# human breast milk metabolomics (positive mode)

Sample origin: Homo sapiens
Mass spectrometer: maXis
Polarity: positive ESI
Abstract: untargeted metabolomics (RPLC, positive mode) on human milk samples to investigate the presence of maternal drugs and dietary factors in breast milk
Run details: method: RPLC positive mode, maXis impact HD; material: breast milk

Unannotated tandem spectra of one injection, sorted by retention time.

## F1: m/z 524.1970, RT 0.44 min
>30%: [136.0758 165.0545 182.0809]
10-30%: [119.0496 123.0437 137.0771 147.0449 166.0578 184.0743]
<10%: [86.0968 91.0390 109.0651 124.0482 145.0483 175.0192 180.0493 183.0859 255.0664 276.9963]

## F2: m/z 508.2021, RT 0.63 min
>30%: [120.0811 166.0869]
10-30%: [167.0891]
<10%: [57.9124 85.8684 91.0386 103.0560 104.0607 107.0485 111.0506 121.0838 121.8418 127.0505 131.0518 132.0506 136.8284 138.0542 145.0524 147.0665 149.0599 163.0595 189.0122 204.0820 216.9849 266.9746 268.9367 290.0083 296.9758 297.9597 316.9183 318.0233 320.0934 344.9703 365.1090 395.9646 416.8837]

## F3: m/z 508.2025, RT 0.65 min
>30%: [103.0532 120.0818 166.0858 365.1035]
10-30%: [131.0483 145.0493 163.0620 167.0881]
<10%: [85.0286 98.0307 109.0251 121.0856 127.0423 129.0547 138.0528 141.9964 147.0602 149.0586 153.0600 166.1148 168.0707 194.9932 225.9359 231.0077 238.0733 259.9601 261.0264 263.0686 279.0352 290.1030 312.0430 314.9749 347.1150 348.1750 357.8818 368.0400]

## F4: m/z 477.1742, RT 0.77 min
>30%: [276.0734]
10-30%: [90.0517 127.9992 149.0096 155.9980 186.9693 203.9627 218.0684 220.0437 224.9867 226.9140 228.0533 236.0768 240.9342 245.0212 253.0200 255.0921 257.0070 257.0963 258.0700 258.8043 259.0874 275.8226 277.0786 294.0851 305.9908 330.1035 359.0033 405.1465 412.1650 418.9744 442.1681 445.0716 477.1705]
<10%: [182.0363 202.1103]

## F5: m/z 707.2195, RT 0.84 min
>30%: [365.1043]
10-30%: [186.0769 204.0896 366.1099 367.1333]
<10%: [138.0564 147.0023 163.0602 168.0630 205.0884 260.0529 269.0050 285.0969 291.0144 345.9862 362.1135 362.9954 374.0270 393.0742 415.9648 420.9012 421.1092 434.9393 435.8684 442.9562 477.8789 478.8658 479.0746 481.1218 532.8687 546.3937 551.9091 590.9738 614.0861 631.7528 673.9805]

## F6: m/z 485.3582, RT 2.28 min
>30%: [102.0920 302.1904 485.3548]
10-30%: [95.0852 96.0899 103.0977 123.1161 128.1058 166.9543 171.0034 174.9748 175.9912 184.1710 185.1774 237.0225 243.9086 252.9252 275.1562 279.0177 284.0139 302.9489 304.8965 321.0437 336.9977 349.0324 354.3707 403.8992 410.9046]
<10%: [129.1101 240.9590 242.8233 267.0233 329.8545 365.9443 370.9236 480.7166]

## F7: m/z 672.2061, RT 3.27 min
>30%: [148.0758 158.0274 174.0542 192.0464 426.1105]
10-30%: [96.0435 106.0650 160.0811 175.0546 184.0741 185.0845 190.0312 193.0551 232.0418 233.0937 234.0579 348.0995 390.1106 427.1131]
<10%: [109.0298 115.0555 144.0632 159.0330 176.0693 178.0300 187.0848 191.0832 212.0677 289.1163 314.0614 350.1060 372.0939 456.1234 474.1408 492.1332 510.1506]

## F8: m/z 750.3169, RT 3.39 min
>30%: [102.0546 136.0734 147.1139 173.1271 286.1555 310.1741 311.1740 337.1147 466.1550 500.2752 540.2624 541.2658 629.3266 698.3375 716.3558 717.3565 740.3762]
10-30%: [126.8600 171.0792 199.0706 226.0849 227.0995 240.0973 268.0978 284.1586 292.2024 315.1495 319.1017 346.1208 349.6761 397.1248 421.2132 603.2755 620.2836 652.2487 688.3521]

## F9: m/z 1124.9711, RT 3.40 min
>30%: [129.1040 136.0829 140.9796 147.1123 231.0949 287.1512 292.1548 310.1760 365.1100 375.0733 421.2020 500.2875 540.2704 541.2590 579.3174 629.3209 630.3239 657.1759 723.3417 740.3782 830.4579 835.0227 911.9069 1011.5015 1017.5106 1026.5117 1027.0187 1027.9995 1066.4760 1066.9890 1075.9855 1123.3418 1124.9664]
10-30%: [203.1043 1027.4658 1067.4769]

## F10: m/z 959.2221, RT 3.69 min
>30%: [286.1762]
10-30%: [183.1497 189.1228 211.1455 287.1782]
<10%: [86.0953 129.0637 133.0621 143.1170 169.1326 184.1544 187.1413 189.0908 197.1268 212.1500 241.0845 242.1495 253.1267 268.1691 272.1714 284.1611 288.1917 302.1713 385.2470 763.3353 858.4010 858.8953]

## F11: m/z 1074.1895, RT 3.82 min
>30%: [286.1757]
10-30%: [138.0546 168.0662 183.1498 204.0889 211.1442 287.1791 366.1393 401.2388]
<10%: [133.0652 144.0645 152.0753 167.8673 181.0988 212.1484 269.1094 271.1374 285.2077 287.2120 314.1450 484.7564 509.1850 528.2809 538.7355 613.3081 616.7590 644.7748 738.2054 766.3130 775.3276 839.8697 848.8660 919.9025 934.3969 1049.5236 1072.4966]

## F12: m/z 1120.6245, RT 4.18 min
>30%: [333.0623 334.0652 355.0466]
10-30%: [86.1062 115.0472 126.0544 136.0748 183.1512 186.0762 199.1876 204.0901 211.1508 227.1764 261.1185 335.0711 341.2221 357.0364 365.1044 372.1505 464.2256 470.2715 536.2702 616.0486 636.8147 681.0800 688.1014 785.4586 801.5499 806.0416 836.8685 862.4789 863.5128 908.9150 950.7559 1052.6177 1075.9829]
